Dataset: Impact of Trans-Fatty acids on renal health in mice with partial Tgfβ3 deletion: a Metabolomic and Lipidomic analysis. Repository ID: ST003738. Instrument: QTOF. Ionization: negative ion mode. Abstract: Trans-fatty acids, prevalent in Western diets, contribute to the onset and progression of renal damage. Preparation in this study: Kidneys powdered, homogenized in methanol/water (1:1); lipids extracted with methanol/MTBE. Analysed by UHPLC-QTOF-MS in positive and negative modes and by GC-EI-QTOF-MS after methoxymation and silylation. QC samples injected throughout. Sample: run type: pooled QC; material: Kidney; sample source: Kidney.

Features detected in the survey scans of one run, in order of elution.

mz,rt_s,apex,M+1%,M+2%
104.954,42,2.3e3,-,-
309.015,43,3.6e3,-,-
204.003,43,3.1e3,-,-
430.045,43,3.1e3,-,-
145.013,43,2.9e3,-,-
94.980,43,2.8e3,-,-
98.950,43,2.8e3,-,-
150.042,43,2.7e3,-,-
252.992,43,2.6e3,-,-
190.943,43,2.2e3,-,-
116.034,43,2.0e3,-,-
377.018,43,1.7e3,-,-
341.109,43,1.6e3,-,-
369.099,43,1.4e3,-,-
237.938,43,1.4e3,-,-
126.904,43,1.4e3,-,-
117.019,43,1.4e3,-,-
332.994,43,1.2e3,-,-
343.003,43,1.2e3,-,-
395.005,43,1.0e3,-,-
108.901,44,3.8e3,-,-
418.027,44,3.5e3,-,-
356.007,44,3.4e3,-,-
361.044,44,3.1e3,-,-
466.124,44,2.9e3,-,-
523.041,44,2.7e3,-,-
379.084,44,2.7e3,-,-
368.076,44,2.5e3,-,-
110.898,44,2.4e3,-,-
129.018,44,2.3e3,-,-
580.972,44,2.3e3,-,-
85.029,44,2.3e3,-,-
95.013,44,2.2e3,-,-
157.012,44,2.1e3,-,-
79.957,44,2.1e3,-,-
602.038,44,1.7e3,-,-
96.921,44,1.7e3,-,-
140.033,44,1.6e3,-,-
317.901,44,1.4e3,-,-
109.028,44,1.0e3,-,-
450.138,45,3.6e3,-,-
244.083,45,3.5e3,-,-
403.149,45,3.1e3,-,-
544.080,45,3.1e3,-,-
506.125,45,2.9e3,-,-
439.068,45,2.6e3,-,-
199.037,45,2.6e3,-,-
253.051,45,2.6e3,-,-
205.840,45,2.5e3,-,-
376.066,45,2.1e3,-,-
524.177,45,2.0e3,-,-
411.106,45,1.9e3,-,-
181.837,45,1.8e3,-,-
455.042,45,1.7e3,-,-
560.151,45,1.6e3,-,-
249.879,45,1.5e3,-,-
177.040,45,1.5e3,-,-
147.029,45,1.3e3,-,-
594.146,45,1.3e3,-,-
244.977,45,1.1e3,-,-
401.044,45,1.1e3,-,-
522.911,45,9.8e2,-,-
202.877,46,3.8e3,-,-
217.052,46,3.5e3,-,-
149.898,46,3.5e3,-,-
436.007,46,3.4e3,-,-
242.980,46,3.4e3,-,-
215.888,46,3.3e3,-,-
549.174,46,2.5e3,-,-
617.173,46,2.5e3,-,-
347.860,46,2.5e3,-,-
345.863,46,2.4e3,-,-
212.001,46,2.0e3,-,-
385.138,46,2.0e3,-,-
471.151,46,2.0e3,-,-
324.093,46,2.0e3,-,-
107.049,46,1.9e3,-,-
243.899,46,1.9e3,-,-
397.903,46,1.8e3,-,-
148.006,46,1.5e3,-,-
551.172,46,1.3e3,-,-
399.900,46,1.2e3,-,-
346.968,46,1.1e3,-,-
497.023,46,1.0e3,-,-
655.154,46,9.7e2,-,-
650.138,47,3.8e3,47,-
146.982,47,3.3e3,-,-
148.908,47,3.1e3,-,-
274.917,47,3.0e3,-,-
221.844,47,2.8e3,-,-
344.112,47,2.8e3,-,-
170.868,47,2.8e3,-,-
144.871,47,2.5e3,-,-
292.871,47,2.3e3,-,-
156.892,47,2.0e3,-,-
142.875,47,1.9e3,-,-
183.878,47,1.7e3,-,-
150.906,47,1.7e3,-,-
338.109,47,1.4e3,-,-
282.930,47,1.3e3,-,-
258.953,47,1.2e3,-,-
169.046,47,1.1e3,-,-
372.106,47,9.8e2,-,-
128.876,48,3.3e3,-,-
182.058,48,3.2e3,-,-
91.912,48,2.7e3,-,-
363.926,48,2.7e3,-,-
272.871,48,2.2e3,-,-
269.953,48,1.9e3,-,-
365.923,48,1.8e3,-,-
362.935,48,1.8e3,-,-
217.931,48,1.7e3,-,-
236.020,48,1.6e3,-,-
570.172,48,1.6e3,-,-
173.081,48,1.4e3,-,-
247.062,48,1.3e3,-,-
364.930,48,1.3e3,-,-
512.266,48,1.2e3,-,-
125.097,48,1.2e3,-,-
253.006,48,1.2e3,-,-
171.946,48,1.1e3,-,-
251.994,48,1.1e3,-,-
122.876,49,2.9e3,-,-
180.917,49,2.9e3,-,-
118.900,49,2.7e3,-,-
172.098,49,2.4e3,-,-
144.960,49,2.2e3,-,-
68.996,49,1.9e3,-,-
201.038,49,1.9e3,-,-
1010.026,49,1.9e3,-,-
559.204,49,1.8e3,-,-
144.045,49,1.7e3,-,-
201.113,49,1.7e3,-,-
171.102,49,1.6e3,-,-
93.909,49,1.5e3,-,-
498.289,49,1.5e3,-,-
87.009,49,1.3e3,-,-
106.899,49,1.2e3,-,-
228.986,49,1.0e3,-,-
126.936,50,3.0e3,-,-
196.025,50,2.8e3,-,-
414.165,50,2.8e3,-,-
333.077,50,2.3e3,-,-
382.002,50,2.2e3,-,-
157.010,50,1.7e3,-,-
135.007,50,1.7e3,-,-
794.950,50,1.6e3,-,-
279.124,50,1.4e3,-,-
353.049,50,1.3e3,-,-
188.949,50,1.3e3,-,-
372.964,50,1.1e3,-,-
322.045,51,2.8e3,-,-
128.959,51,2.1e3,-,-
137.025,51,1.5e3,-,-
297.150,51,1.3e3,-,-
402.025,51,1.3e3,-,-
299.028,51,1.2e3,-,-
629.135,51,1.2e3,-,-
223.097,51,1.2e3,-,-
548.263,51,1.2e3,-,-
225.112,51,1.1e3,-,-
263.127,51,1.1e3,-,-
136.863,51,1.1e3,-,-
155.108,51,9.6e2,-,-
197.061,52,3.3e3,-,-
357.091,52,2.2e3,-,-
281.140,52,1.4e3,-,-
165.979,52,1.0e3,-,-
134.865,53,3.5e3,-,-
251.096,53,3.2e3,-,-
215.052,53,3.0e3,-,-
230.986,53,2.9e3,-,-
132.867,53,2.7e3,-,-
329.233,53,2.7e3,-,-
151.039,53,1.7e3,-,-
209.085,53,1.6e3,-,-
342.004,53,1.4e3,-,-
327.217,53,1.1e3,-,-
136.910,54,3.8e3,-,-
280.983,54,2.8e3,-,-
327.136,54,1.9e3,-,-
340.996,54,1.8e3,-,-
262.971,54,1.8e3,-,-
227.072,54,1.7e3,-,-
465.979,54,1.5e3,-,-
288.970,54,1.4e3,-,-
255.066,54,1.3e3,-,-
331.098,54,1.2e3,-,-
169.087,54,1.1e3,-,-
225.055,54,1.1e3,-,-
463.291,54,9.9e2,-,-
319.096,54,9.9e2,-,-
261.873,55,2.1e3,-,-
128.933,55,2.1e3,-,-
196.894,55,1.6e3,-,-
401.020,55,1.5e3,-,-
456.158,55,1.1e3,-,-
417.074,55,1.0e3,-,-
230.944,55,9.9e2,-,-
330.979,56,3.4e3,-,-
346.056,56,1.8e3,-,-
165.913,56,1.7e3,-,-
230.855,56,1.6e3,-,-
209.155,56,1.3e3,-,-
255.908,56,1.2e3,-,-
556.268,56,1.1e3,-,-
234.914,56,1.0e3,-,-
259.022,57,3.8e3,-,-
280.061,57,3.8e3,-,-
135.902,57,3.4e3,-,-
346.168,57,1.7e3,-,-
210.910,57,1.6e3,-,-
147.902,57,1.2e3,-,-
275.891,57,1.1e3,-,-
166.920,58,3.4e3,-,-
163.897,58,1.9e3,-,-
164.928,58,1.7e3,-,-
229.848,58,1.1e3,-,-
255.106,59,1.9e3,-,-
532.269,59,1.0e3,-,-
380.977,60,2.7e3,-,-
431.266,60,1.5e3,-,-
1047.937,60,1.4e3,-,-
247.857,60,1.2e3,-,-
172.960,60,9.8e2,-,-
1049.936,60,9.7e2,-,-
267.113,61,2.7e3,-,-
558.120,62,2.9e3,37,-
430.973,62,2.8e3,-,-
459.203,62,2.3e3,-,-
340.987,62,1.9e3,-,-
236.105,62,1.3e3,-,-
343.249,63,2.1e3,-,-
327.034,63,1.5e3,-,-
221.154,63,1.4e3,-,-
344.154,63,1.4e3,-,-
327.180,63,1.0e3,-,-
303.030,64,2.8e3,-,-
403.965,64,2.0e3,-,-
498.289,64,1.8e3,-,-
389.949,64,1.7e3,-,-
329.956,64,1.5e3,-,-
433.966,64,1.4e3,-,-
311.039,64,1.2e3,-,-
293.987,65,3.1e3,-,-
459.013,65,1.2e3,-,-
393.114,65,1.1e3,-,-
357.984,65,1.0e3,-,-
431.004,65,1.0e3,-,-
296.993,66,1.2e3,-,-
387.960,66,1.1e3,-,-
331.028,67,2.1e3,-,-
295.994,67,1.8e3,-,-
158.944,67,1.3e3,-,-
376.951,67,1.1e3,-,-
290.091,68,2.0e3,-,-
252.998,68,1.6e3,-,-
480.970,69,1.8e3,-,-
285.040,69,1.3e3,-,-
357.028,70,2.9e3,-,-
309.207,70,2.7e3,20,-
430.007,70,2.2e3,-,-
283.137,72,3.8e3,26,-
61.989,72,1.7e3,-,-
387.287,72,1.4e3,-,-
540.273,72,1.1e3,-,-
292.985,75,1.1e3,-,-
530.967,76,1.5e3,-,-
235.926,76,1.3e3,-,-
335.223,79,1.9e3,-,-
315.254,80,2.3e3,-,-
385.224,82,1.8e3,-,-
269.212,82,1.6e3,-,-
307.158,82,1.3e3,-,-
206.988,83,3.4e3,-,-
333.135,84,2.1e3,-,-
1186.150,84,2.1e3,44,-
350.126,85,1.8e3,-,-
580.963,87,1.4e3,-,-
983.993,91,1.9e3,-,-
303.233,93,9.9e2,-,-
293.212,95,2.7e3,24,-
377.162,95,1.1e3,-,-
917.520,95,1.0e3,-,-
271.228,96,1.0e3,-,-
485.140,97,1.8e3,47,-
664.066,97,1.7e3,47,-
279.164,98,3.6e3,-,-
440.152,98,1.2e3,-,-
323.169,99,1.9e3,-,-
421.188,100,1.0e3,-,-
248.081,101,2.7e3,-,-
255.233,101,2.6e3,-,-
492.354,101,1.6e3,-,-
250.146,101,1.3e3,-,-
630.963,102,1.0e3,-,-
229.011,103,1.4e3,-,-
319.228,104,2.8e3,23,-
379.156,105,2.3e3,-,-
197.028,105,2.0e3,-,-
529.306,106,2.3e3,28,-
573.332,106,1.4e3,-,-
343.228,106,1.4e3,-,-
256.954,109,1.3e3,-,-
184.003,110,1.0e3,-,-
211.916,111,9.7e2,-,-
281.249,114,1.4e3,-,-
619.290,114,1.3e3,-,-
207.976,117,1.2e3,-,-
361.166,117,1.2e3,-,-
477.067,118,1.2e3,-,-
283.008,119,1.2e3,-,-
235.926,121,1.9e3,-,-
386.238,121,1.5e3,-,-
531.273,122,3.1e3,28,-
337.201,122,1.2e3,-,-
450.263,123,3.2e3,26,-
410.237,123,1.3e3,-,-
393.172,124,3.0e3,18,-
255.942,124,1.1e3,-,-
471.114,125,1.2e3,-,-
352.856,126,1.6e3,-,-
176.950,126,1.1e3,-,-
744.952,126,1.0e3,-,-
154.975,128,3.2e3,-,-
225.003,128,1.4e3,-,-
327.233,129,3.1e3,32,-
538.316,130,2.5e3,29,-
598.253,130,1.1e3,-,-
552.310,131,2.7e3,34,18
279.233,131,2.1e3,-,-
299.259,131,2.0e3,-,-
680.321,131,1.1e3,-,-
656.319,132,1.4e3,-,-
528.309,133,3.8e3,44,-
362.237,133,2.3e3,-,-
632.318,133,1.6e3,34,-
123.005,133,1.3e3,-,-
235.925,133,1.3e3,-,-
236.950,133,1.1e3,-,-
640.300,133,1.1e3,-,-
256.934,135,1.1e3,-,-
592.266,137,2.7e3,37,-
571.290,137,1.3e3,-,-
669.201,137,1.2e3,45,-
624.203,138,1.8e3,37,-
158.942,138,1.0e3,-,-
353.208,139,2.8e3,-,-
600.203,140,2.6e3,29,-
598.254,140,1.2e3,-,-
645.201,141,2.0e3,39,-
599.197,141,1.3e3,-,-
195.913,141,1.1e3,-,-
590.249,141,9.6e2,-,-
694.393,142,9.9e2,-,-
283.264,144,1.6e3,-,-
225.917,144,1.3e3,-,-
557.289,145,2.2e3,45,-
520.386,145,1.4e3,-,-
256.012,145,1.4e3,-,-
616.301,145,1.2e3,-,-
108.989,146,2.2e3,-,-
680.378,146,1.5e3,-,-
712.404,147,1.6e3,39,-
683.386,147,1.4e3,48,-
257.007,147,1.0e3,-,-
469.284,148,3.0e3,35,-
369.013,148,9.6e2,-,-
403.049,149,2.3e3,-,-
513.311,149,1.4e3,-,-
407.188,150,1.3e3,-,-
352.858,151,2.1e3,-,-
388.253,151,1.8e3,-,-
608.355,152,1.3e3,-,-
221.970,152,1.1e3,-,-
734.144,153,1.0e3,53,-
568.326,154,2.6e3,33,-
720.410,154,1.3e3,49,-
582.341,156,3.3e3,36,-
597.201,156,1.1e3,-,-
520.266,157,2.9e3,27,-
624.352,157,2.7e3,33,24
552.203,157,1.7e3,37,-
100.953,157,1.0e3,-,-
638.367,158,2.8e3,37,22
670.394,159,3.8e3,39,-
417.212,159,2.5e3,34,-
409.237,159,2.2e3,-,-
152.994,159,1.2e3,-,-
614.346,160,3.3e3,40,-
671.275,161,1.3e3,43,-
592.303,162,3.3e3,29,16
685.253,162,2.7e3,57,-
640.256,162,2.5e3,36,-
502.294,162,1.6e3,-,-
1035.662,162,1.0e3,-,-
606.321,163,1.1e3,-,-
676.307,163,1.1e3,-,-
684.407,165,1.1e3,-,-
235.925,166,1.7e3,-,-
